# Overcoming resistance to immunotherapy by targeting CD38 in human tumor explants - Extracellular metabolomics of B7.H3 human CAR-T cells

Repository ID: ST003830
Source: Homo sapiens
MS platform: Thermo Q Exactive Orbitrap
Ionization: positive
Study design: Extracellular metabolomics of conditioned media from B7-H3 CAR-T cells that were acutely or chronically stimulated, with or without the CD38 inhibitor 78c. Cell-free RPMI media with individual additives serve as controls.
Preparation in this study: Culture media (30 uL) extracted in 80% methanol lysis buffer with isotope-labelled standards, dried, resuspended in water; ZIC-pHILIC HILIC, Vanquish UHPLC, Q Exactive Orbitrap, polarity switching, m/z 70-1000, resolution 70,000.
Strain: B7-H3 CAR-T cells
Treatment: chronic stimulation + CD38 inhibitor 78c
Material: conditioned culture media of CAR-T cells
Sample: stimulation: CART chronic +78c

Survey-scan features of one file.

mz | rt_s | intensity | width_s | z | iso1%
290.123 | 264 | 9.9e6 | 16 | 1 | 15
112.039 | 264 | 4.1e6 | 8 | 1 | 8
127.039 | 264 | 2.7e6 | 15 | 1 | 7
391.073 | 264 | 2.6e6 | 27 | 1 | 18
242.100 | 264 | 2.6e6 | 15 | 1 | 11
220.118 | 265 | 3.6e7 | 36 | 1 | 10
328.139 | 265 | 1.1e7 | 37 | 1 | 16
310.129 | 265 | 5.6e6 | 46 | - | -
410.120 | 265 | 3.1e6 | 14 | 1 | 22
83.060 | 266 | 4.4e6 | 9 | - | -
210.134 | 270 | 9.4e6 | 16 | 1 | 10
115.087 | 270 | 2.9e6 | 10 | - | -
124.087 | 271 | 4.9e6 | 58 | - | -
138.066 | 271 | 4.1e6 | 33 | 1 | 10
198.088 | 272 | 9.2e7 | 35 | - | -
157.097 | 272 | 1.9e7 | 8 | 1 | 7
218.139 | 272 | 1.7e7 | 21 | 1 | 10
114.062 | 272 | 3.3e6 | 6 | - | -
125.071 | 277 | 5.9e6 | 12 | 1 | 8
227.125 | 278 | 3.5e7 | 13 | 1 | 9
112.087 | 278 | 3.5e6 | 12 | - | -
73.076 | 278 | 3.4e6 | 5 | - | -
166.073 | 278 | 3.4e6 | 20 | - | -
136.048 | 278 | 2.9e6 | 17 | - | -
114.066 | 279 | 6.9e8 | 16 | 1 | 0
117.085 | 279 | 5.1e7 | 16 | 1 | 4
115.070 | 279 | 3.2e7 | 16 | 1 | 2
115.063 | 279 | 7.9e6 | 16 | 1 | 6
230.144 | 279 | 5.1e6 | 12 | 1 | 10
121.084 | 279 | 2.8e6 | 5 | - | -
199.091 | 281 | 8.3e6 | 35 | - | -
125.071 | 281 | 7.7e6 | 8 | - | -
402.114 | 281 | 2.7e6 | 16 | 1 | 21
289.055 | 282 | 1.7e7 | 24 | 1 | 13
466.176 | 284 | 1.1e7 | 22 | 1 | 24
120.081 | 286 | 2.0e8 | 6 | - | -
180.077 | 286 | 3.3e6 | 33 | - | -
148.061 | 287 | 4.2e6 | 14 | - | -
166.079 | 287 | 2.7e6 | 7 | - | -
245.095 | 289 | 7.8e6 | 17 | 1 | 13
454.135 | 289 | 6.7e6 | 15 | 1 | 21
410.175 | 289 | 2.3e6 | 15 | 1 | 21
353.117 | 291 | 1.6e8 | 50 | 1 | 17
309.127 | 291 | 2.1e7 | 27 | - | -
160.043 | 291 | 4.9e6 | 23 | - | -
86.060 | 291 | 3.2e6 | 17 | - | -
229.155 | 291 | 2.7e6 | 25 | - | -
166.086 | 292 | 4.9e8 | 16 | - | -
120.081 | 292 | 3.4e8 | 14 | 1 | 9
103.054 | 292 | 1.5e7 | 10 | - | -
149.060 | 292 | 4.7e6 | 16 | - | -
190.086 | 292 | 2.6e6 | 16 | 1 | 14
107.049 | 292 | 2.4e6 | 16 | 1 | 10
118.065 | 293 | 9.6e6 | 17 | 1 | 9
144.081 | 293 | 4.8e6 | 18 | 1 | 15
131.049 | 293 | 3.5e6 | 16 | 1 | 12
120.085 | 294 | 2.4e6 | 16 | - | -
167.090 | 295 | 5.0e7 | 17 | 1 | 3
176.114 | 295 | 4.4e7 | 17 | - | -
129.105 | 295 | 2.4e7 | 14 | - | -
175.110 | 295 | 3.5e6 | 16 | - | -
120.077 | 295 | 2.4e6 | 14 | - | -
141.066 | 300 | 2.9e6 | 10 | - | -
212.095 | 301 | 2.5e7 | 42 | 1 | 8
103.054 | 301 | 8.9e6 | 8 | - | -
157.061 | 302 | 2.8e6 | 32 | - | -
83.060 | 303 | 5.1e6 | 25 | - | -
86.060 | 303 | 4.7e6 | 14 | 1 | 6
171.077 | 303 | 4.2e6 | 38 | 1 | 11
104.071 | 303 | 3.5e6 | 9 | - | -
294.155 | 307 | 7.2e7 | 29 | 1 | 12
276.144 | 307 | 2.9e7 | 28 | 1 | 13
148.061 | 307 | 1.7e7 | 30 | 1 | 5
231.098 | 307 | 1.4e7 | 17 | 1 | 10
187.108 | 307 | 9.7e6 | 14 | - | -
146.081 | 307 | 5.4e6 | 37 | 1 | 8
120.066 | 307 | 3.3e6 | 24 | 1 | 7
302.125 | 308 | 4.3e6 | 12 | 1 | 18
112.087 | 308 | 3.6e6 | 6 | - | -
140.107 | 308 | 3.4e6 | 6 | - | -
141.066 | 310 | 6.8e6 | 10 | - | -
215.070 | 312 | 5.2e6 | 14 | 1 | 8
158.118 | 314 | 2.7e7 | 15 | 1 | 8
310.148 | 314 | 1.8e7 | 15 | 1 | 10
159.028 | 314 | 1.7e7 | 15 | 1 | 6
210.115 | 314 | 1.2e7 | 16 | 1 | 8
185.092 | 314 | 9.2e6 | 17 | 1 | 8
309.151 | 314 | 9.1e6 | 15 | - | -
314.088 | 314 | 8.3e6 | 18 | - | -
193.088 | 314 | 6.3e6 | 16 | 1 | 7
118.086 | 314 | 4.3e6 | 70 | - | -
140.107 | 314 | 4.3e6 | 7 | 1 | 10
112.051 | 314 | 4.3e6 | 9 | - | -
313.092 | 314 | 4.1e6 | 18 | - | -
293.121 | 314 | 4.0e6 | 15 | 1 | 10
111.081 | 314 | 2.8e6 | 15 | 1 | 10
414.121 | 314 | 2.8e6 | 18 | - | -
209.118 | 314 | 2.8e6 | 16 | - | -
175.002 | 315 | 2.4e6 | 17 | - | -
137.046 | 317 | 2.1e8 | 15 | 1 | 6
86.097 | 317 | 2.2e7 | 5 | - | -
141.066 | 317 | 8.8e6 | 7 | - | -
413.125 | 317 | 2.3e6 | 18 | - | -
173.092 | 318 | 4.9e7 | 10 | 1 | 7
202.071 | 318 | 6.3e6 | 15 | 1 | 10
138.043 | 318 | 2.8e6 | 17 | - | -
139.119 | 318 | 2.3e6 | 5 | - | -
120.081 | 319 | 7.4e6 | 5 | - | -
130.159 | 319 | 2.8e6 | 53 | 1 | 11
268.140 | 321 | 1.4e7 | 12 | 1 | 12
120.081 | 323 | 6.0e6 | 10 | - | -
86.097 | 325 | 1.3e8 | 5 | - | -
132.106 | 325 | 3.9e6 | 20 | - | -
118.086 | 326 | 3.0e6 | 9 | - | -
132.102 | 330 | 6.8e8 | 10 | 1 | 6
133.105 | 330 | 4.5e7 | 21 | 1 | 3
87.100 | 330 | 8.4e6 | 10 | - | -
209.092 | 330 | 4.2e6 | 18 | 1 | 12
139.119 | 331 | 1.9e7 | 21 | - | -
92.110 | 331 | 3.2e6 | 16 | - | -
132.097 | 332 | 4.3e6 | 23 | - | -
166.086 | 332 | 4.0e6 | 20 | - | -
173.129 | 332 | 3.3e6 | 23 | 1 | 13
86.097 | 333 | 1.4e8 | 14 | 1 | 5
155.082 | 333 | 3.7e6 | 6 | - | -
200.165 | 334 | 2.4e6 | 31 | 1 | 13
83.060 | 338 | 3.4e6 | 7 | - | -
86.097 | 341 | 7.1e7 | 5 | - | -
148.061 | 341 | 9.1e6 | 16 | - | -
173.092 | 342 | 1.4e7 | 9 | - | -
155.082 | 342 | 8.1e6 | 13 | 1 | 7
335.106 | 342 | 2.8e6 | 20 | 1 | 18
204.123 | 344 | 3.6e7 | 16 | 1 | 9
83.060 | 348 | 3.5e6 | 17 | - | -
133.105 | 349 | 2.5e7 | 10 | - | -
130.086 | 349 | 3.7e6 | 14 | 1 | 8
87.100 | 350 | 6.9e6 | 8 | - | -
132.102 | 355 | 6.6e8 | 10 | 1 | 6
86.097 | 357 | 1.7e8 | 11 | 1 | 6
132.107 | 358 | 3.7e6 | 20 | - | -
118.082 | 358 | 3.6e6 | 9 | - | -
118.083 | 358 | 2.7e6 | 8 | - | -
133.105 | 360 | 4.1e7 | 11 | 1 | 3
132.097 | 360 | 4.3e6 | 20 | - | -
235.165 | 361 | 5.0e6 | 11 | 1 | 13
92.110 | 361 | 3.5e6 | 21 | - | -
118.086 | 363 | 5.1e8 | 18 | 1 | 6
86.097 | 367 | 1.3e8 | 8 | - | -
118.092 | 367 | 2.6e6 | 13 | - | -
171.077 | 368 | 2.7e6 | 14 | - | -
155.054 | 370 | 5.4e6 | 13 | 1 | 4
174.124 | 370 | 5.2e6 | 14 | 1 | 7
133.072 | 370 | 2.9e6 | 13 | - | -
138.049 | 371 | 4.1e6 | 7 | - | -
146.060 | 371 | 4.0e6 | 7 | - | -
135.028 | 372 | 2.3e6 | 7 | 1 | 12
102.055 | 375 | 3.6e6 | 9 | - | -
171.077 | 376 | 4.1e6 | 20 | 1 | 9
188.071 | 378 | 9.0e7 | 20 | 1 | 11
205.097 | 378 | 7.8e7 | 20 | 1 | 12
146.060 | 378 | 4.4e6 | 17 | 1 | 12
135.028 | 378 | 3.4e6 | 15 | - | -
159.092 | 378 | 2.7e6 | 20 | - | -
144.081 | 378 | 2.6e6 | 18 | 1 | 12
118.065 | 378 | 2.5e6 | 18 | - | -
156.072 | 380 | 2.6e7 | 12 | - | -
130.050 | 380 | 2.6e6 | 13 | - | -
150.059 | 381 | 2.7e8 | 21 | 1 | 5
133.032 | 381 | 7.0e7 | 18 | 1 | 5
104.053 | 381 | 1.6e7 | 20 | 1 | 4
203.103 | 381 | 1.3e7 | 24 | 1 | 8
138.049 | 381 | 8.2e6 | 12 | - | -
112.051 | 381 | 2.4e6 | 5 | - | -
120.066 | 381 | 2.3e6 | 18 | - | -
86.097 | 383 | 9.1e6 | 7 | - | -
125.071 | 383 | 2.7e6 | 30 | 1 | 7
102.055 | 384 | 4.8e6 | 13 | 1 | 4
118.123 | 386 | 3.1e6 | 7 | 1 | 6
312.111 | 387 | 5.6e6 | 35 | 1 | 13
120.066 | 387 | 2.6e6 | 8 | - | -
112.051 | 393 | 2.6e7 | 14 | 1 | 5
185.092 | 393 | 6.6e6 | 23 | 1 | 11
102.055 | 393 | 4.1e6 | 22 | - | -
244.093 | 394 | 1.5e7 | 14 | 1 | 10
170.118 | 394 | 2.6e6 | 15 | 1 | 11
204.134 | 399 | 1.3e7 | 15 | 1 | 9
335.106 | 399 | 7.4e6 | 9 | 1 | 17
186.088 | 399 | 4.6e6 | 9 | 1 | 7
262.129 | 402 | 3.4e7 | 8 | 1 | 12
86.097 | 402 | 3.7e6 | 10 | - | -
174.014 | 402 | 2.9e6 | 9 | - | -
280.139 | 404 | 6.9e7 | 8 | 1 | 12
130.050 | 404 | 2.2e7 | 9 | 1 | 6
245.077 | 404 | 8.9e6 | 9 | 1 | 11
171.113 | 404 | 8.7e6 | 56 | 1 | 9
83.060 | 404 | 3.9e6 | 36 | - | -
367.150 | 404 | 3.6e6 | 9 | 1 | 26
141.066 | 404 | 3.0e6 | 15 | 1 | 7
127.050 | 405 | 8.4e6 | 7 | 1 | 5
257.077 | 405 | 3.9e6 | 8 | 1 | 13
256.093 | 407 | 7.7e6 | 10 | 1 | 11
119.016 | 407 | 7.5e6 | 8 | 1 | 5
139.050 | 408 | 2.6e7 | 8 | 1 | 6
190.108 | 408 | 4.2e6 | 19 | 1 | 8
148.097 | 410 | 1.4e7 | 12 | 1 | 6
228.098 | 412 | 2.0e7 | 10 | 1 | 10
194.103 | 412 | 6.9e6 | 14 | 1 | 8
176.092 | 414 | 2.6e6 | 14 | 1 | 8
104.071 | 415 | 2.4e7 | 9 | - | -
130.086 | 415 | 5.3e6 | 16 | 1 | 6
202.119 | 415 | 2.6e6 | 15 | 1 | 8
230.114 | 416 | 2.1e7 | 17 | 1 | 10
170.093 | 417 | 1.6e8 | 6 | 1 | 9
124.087 | 417 | 2.1e7 | 6 | 1 | 7
72.081 | 417 | 1.6e7 | 5 | - | -
124.100 | 419 | 3.3e6 | 5 | - | -
229.118 | 419 | 3.1e6 | 15 | 1 | 7
213.099 | 419 | 2.5e6 | 30 | - | -
157.061 | 420 | 5.4e6 | 21 | - | -
118.082 | 422 | 2.5e6 | 7 | - | -
182.048 | 422 | 2.4e6 | 12 | - | -
118.086 | 426 | 3.8e8 | 12 | 1 | 0
119.090 | 426 | 2.2e7 | 12 | 1 | 2
72.081 | 427 | 5.6e7 | 13 | 1 | 5
124.100 | 427 | 1.6e7 | 12 | - | -
77.091 | 427 | 3.7e6 | 8 | - | -
217.082 | 430 | 9.0e6 | 12 | 1 | 9
278.123 | 431 | 1.1e8 | 10 | 1 | 12
120.066 | 431 | 6.7e7 | 14 | 1 | 5
260.113 | 431 | 3.5e7 | 10 | 1 | 11
102.055 | 431 | 5.2e6 | 15 | 1 | 5
146.081 | 431 | 3.1e6 | 12 | - | -
70.065 | 431 | 2.7e6 | 3 | - | -
116.066 | 434 | 4.1e6 | 6 | - | -
70.065 | 435 | 1.6e7 | 5 | - | -
116.067 | 435 | 2.6e6 | 5 | - | -
88.076 | 436 | 2.3e6 | 15 | - | -
116.071 | 438 | 1.0e9 | 7 | 1 | 0
116.071 | 442 | 1.3e9 | 10 | 1 | 0
117.074 | 442 | 7.7e7 | 16 | 1 | 8
122.085 | 442 | 6.4e7 | 16 | - | -
70.065 | 442 | 2.7e7 | 7 | 1 | 6
203.139 | 442 | 3.1e6 | 15 | 1 | 11
75.076 | 442 | 2.3e6 | 15 | - | -
157.097 | 443 | 2.5e6 | 17 | 1 | 15
121.081 | 443 | 2.3e6 | 16 | - | -
116.103 | 444 | 2.7e6 | 5 | - | -
116.037 | 445 | 2.9e6 | 10 | - | -
158.093 | 448 | 1.2e7 | 15 | 1 | 6
116.104 | 448 | 2.9e6 | 6 | - | -
136.076 | 449 | 1.8e7 | 5 | - | -
116.074 | 451 | 7.7e6 | 19 | - | -
145.100 | 451 | 2.4e6 | 5 | - | -
247.093 | 453 | 8.8e6 | 14 | 1 | 9
263.076 | 453 | 7.8e6 | 20 | 1 | 12
83.060 | 453 | 3.7e6 | 28 | - | -
189.124 | 453 | 3.0e6 | 15 | 1 | 9
122.081 | 455 | 1.5e7 | 12 | 1 | 4
104.071 | 455 | 3.8e6 | 8 | - | -
212.103 | 455 | 2.7e6 | 16 | 1 | 9
245.066 | 455 | 2.7e6 | 19 | - | -
147.044 | 456 | 1.2e7 | 14 | 1 | 10
182.081 | 457 | 2.3e8 | 14 | 1 | 10
136.076 | 457 | 6.2e7 | 14 | 1 | 9
165.055 | 457 | 5.5e7 | 14 | 1 | 10
256.093 | 457 | 3.4e7 | 16 | 1 | 11
123.044 | 457 | 2.5e7 | 14 | 1 | 8
192.109 | 457 | 1.9e7 | 13 | - | -
145.100 | 457 | 4.2e6 | 9 | - | -
118.065 | 457 | 4.0e6 | 12 | 1 | 8
170.093 | 458 | 5.0e7 | 10 | 1 | 8
119.049 | 458 | 1.3e7 | 14 | 1 | 8
117.074 | 458 | 1.1e7 | 7 | - | -
575.130 | 458 | 9.4e6 | 21 | 1 | 28
229.155 | 458 | 6.1e6 | 13 | 1 | 12
174.085 | 458 | 4.2e6 | 13 | - | -
344.134 | 459 | 1.9e7 | 21 | 1 | 15
326.123 | 459 | 4.4e6 | 21 | - | -
146.081 | 460 | 1.4e7 | 12 | 1 | 7
128.071 | 460 | 2.5e6 | 10 | 1 | 11
217.082 | 463 | 4.0e6 | 20 | - | -
189.087 | 464 | 3.7e6 | 13 | 1 | 8
219.098 | 464 | 2.3e6 | 21 | 1 | 11
172.133 | 470 | 2.5e6 | 69 | - | -
148.043 | 470 | 2.4e6 | 9 | 1 | 8
162.113 | 471 | 1.9e8 | 13 | 1 | 8
263.124 | 472 | 1.5e7 | 16 | 1 | 11
160.133 | 472 | 4.5e6 | 13 | 1 | 10
146.118 | 473 | 1.3e7 | 13 | 1 | 7
233.113 | 473 | 3.2e6 | 15 | 1 | 11
274.103 | 477 | 1.6e7 | 16 | 1 | 11
144.102 | 477 | 9.7e6 | 13 | 1 | 8
230.114 | 477 | 2.4e6 | 19 | 1 | 13
279.101 | 479 | 2.7e6 | 12 | 1 | 13
391.102 | 480 | 1.5e7 | 10 | 1 | 13
234.077 | 480 | 6.0e6 | 20 | 1 | 7
390.106 | 480 | 3.7e6 | 10 | - | -
407.076 | 480 | 3.0e6 | 10 | 1 | 19
175.108 | 481 | 8.8e7 | 13 | 1 | 8
132.102 | 481 | 1.3e7 | 62 | - | -
203.053 | 481 | 7.4e6 | 12 | 1 | 7
386.146 | 481 | 6.2e6 | 12 | 1 | 12
180.087 | 481 | 3.8e6 | 16 | 1 | 6
147.022 | 481 | 2.3e6 | 17 | - | -
104.071 | 486 | 1.3e7 | 22 | 1 | 4
249.108 | 487 | 1.4e7 | 10 | 1 | 9
148.097 | 487 | 9.0e6 | 14 | 1 | 7
328.106 | 487 | 7.6e6 | 12 | 1 | 12
202.082 | 487 | 5.8e6 | 15 | 1 | 7
314.085 | 487 | 5.6e6 | 17 | 1 | 15
256.082 | 487 | 3.0e6 | 13 | 1 | 16
166.053 | 492 | 1.3e8 | 8 | 1 | 5
149.027 | 492 | 1.4e7 | 13 | 1 | 5
274.092 | 492 | 8.3e6 | 14 | 1 | 12
188.035 | 493 | 4.5e6 | 12 | 1 | 6
172.067 | 493 | 3.0e6 | 12 | - | -
116.071 | 495 | 5.3e6 | 31 | - | -
247.129 | 497 | 4.4e6 | 13 | 1 | 11
229.130 | 499 | 8.8e6 | 13 | 1 | 10
203.067 | 499 | 4.0e6 | 10 | 1 | 9
187.072 | 500 | 3.8e6 | 10 | 1 | 6
168.077 | 501 | 6.6e6 | 10 | 1 | 9
205.068 | 504 | 2.0e7 | 14 | 1 | 7
214.071 | 504 | 6.6e6 | 10 | 1 | 10
230.114 | 504 | 4.5e6 | 14 | 1 | 11
259.093 | 504 | 4.3e6 | 10 | 1 | 11
229.118 | 505 | 7.8e6 | 51 | - | -
277.103 | 505 | 5.8e6 | 12 | 1 | 12
83.060 | 505 | 3.6e6 | 53 | - | -
90.055 | 505 | 3.3e6 | 9 | - | -
217.082 | 507 | 6.2e6 | 9 | 1 | 10
155.045 | 507 | 5.5e6 | 10 | 1 | 8
114.092 | 507 | 3.5e6 | 61 | - | -
132.066 | 507 | 3.4e6 | 10 | 1 | 6
174.088 | 508 | 2.2e7 | 10 | 1 | 7
244.082 | 508 | 1.9e7 | 8 | 1 | 10
194.103 | 509 | 3.4e7 | 25 | 1 | 8
247.140 | 509 | 1.3e7 | 12 | 1 | 10
212.095 | 510 | 6.2e7 | 77 | 1 | 8
282.118 | 510 | 1.7e7 | 10 | 1 | 12
264.108 | 510 | 8.5e6 | 10 | 1 | 12
239.139 | 510 | 3.3e6 | 21 | 1 | 14
304.087 | 511 | 2.3e6 | 15 | 1 | 5
202.035 | 514 | 4.3e6 | 9 | 1 | 8
319.077 | 515 | 2.9e6 | 13 | 1 | 22
302.071 | 517 | 1.4e7 | 14 | 1 | 5
301.075 | 518 | 3.3e6 | 14 | - | -
294.118 | 519 | 5.0e6 | 15 | 1 | 11
219.098 | 519 | 2.9e6 | 21 | 1 | 12
338.050 | 522 | 4.2e6 | 13 | - | -
497.060 | 522 | 3.5e6 | 13 | - | -
340.047 | 522 | 3.2e6 | 13 | - | -
713.067 | 523 | 1.7e7 | 13 | 1 | 8
711.070 | 523 | 1.4e7 | 13 | 1 | 8
717.061 | 523 | 7.5e6 | 13 | 1 | 6
709.073 | 523 | 7.4e6 | 13 | 1 | 9
499.057 | 523 | 4.4e6 | 13 | - | -
446.054 | 523 | 4.1e6 | 13 | - | -
444.057 | 523 | 3.7e6 | 13 | - | -
501.055 | 523 | 3.4e6 | 12 | - | -
448.051 | 523 | 2.7e6 | 13 | - | -
158.118 | 523 | 2.7e6 | 12 | 1 | 9
162.076 | 524 | 6.8e6 | 22 | - | -
198.097 | 524 | 6.8e6 | 10 | 1 | 6
180.087 | 524 | 5.9e6 | 20 | 1 | 9
264.054 | 524 | 2.7e6 | 10 | 1 | 12
203.053 | 525 | 6.6e6 | 7 | 1 | 7
130.050 | 525 | 3.0e6 | 10 | - | -
144.066 | 525 | 2.3e6 | 15 | - | -
74.060 | 526 | 1.2e7 | 5 | 1 | 4
116.071 | 526 | 4.2e6 | 11 | - | -
120.066 | 527 | 1.5e8 | 9 | 1 | 4
102.055 | 527 | 2.2e7 | 7 | 1 | 4
125.076 | 527 | 7.0e6 | 9 | - | -
446.159 | 527 | 7.0e6 | 10 | 1 | 22
488.179 | 527 | 2.6e6 | 7 | 1 | 18
156.077 | 529 | 6.6e8 | 13 | 1 | 7
110.071 | 529 | 9.5e7 | 14 | 1 | 6
133.074 | 529 | 4.0e6 | 5 | - | -
165.088 | 530 | 5.3e7 | 16 | - | -
157.074 | 530 | 7.1e6 | 13 | 1 | 8
336.087 | 530 | 4.9e6 | 7 | 1 | 9
362.084 | 530 | 3.5e6 | 10 | 1 | 18
441.163 | 531 | 1.5e7 | 14 | 1 | 18
118.079 | 531 | 9.8e6 | 15 | - | -
178.059 | 531 | 9.2e6 | 10 | - | -
156.072 | 531 | 4.6e6 | 10 | - | -
111.055 | 531 | 3.0e6 | 17 | - | -
164.085 | 531 | 2.4e6 | 14 | - | -
156.086 | 531 | 2.4e6 | 13 | - | -
258.110 | 532 | 2.5e8 | 15 | 1 | 8
132.072 | 532 | 4.3e6 | 15 | - | -
132.083 | 532 | 2.3e6 | 11 | - | -
133.080 | 533 | 2.8e7 | 13 | 1 | 2
90.055 | 533 | 2.5e7 | 6 | - | -
114.066 | 533 | 5.4e6 | 13 | 1 | 5
132.077 | 534 | 6.5e8 | 13 | 1 | 0
280.092 | 534 | 5.3e6 | 11 | 1 | 11
90.055 | 537 | 3.1e7 | 3 | - | -
86.060 | 538 | 1.7e7 | 14 | 1 | 4
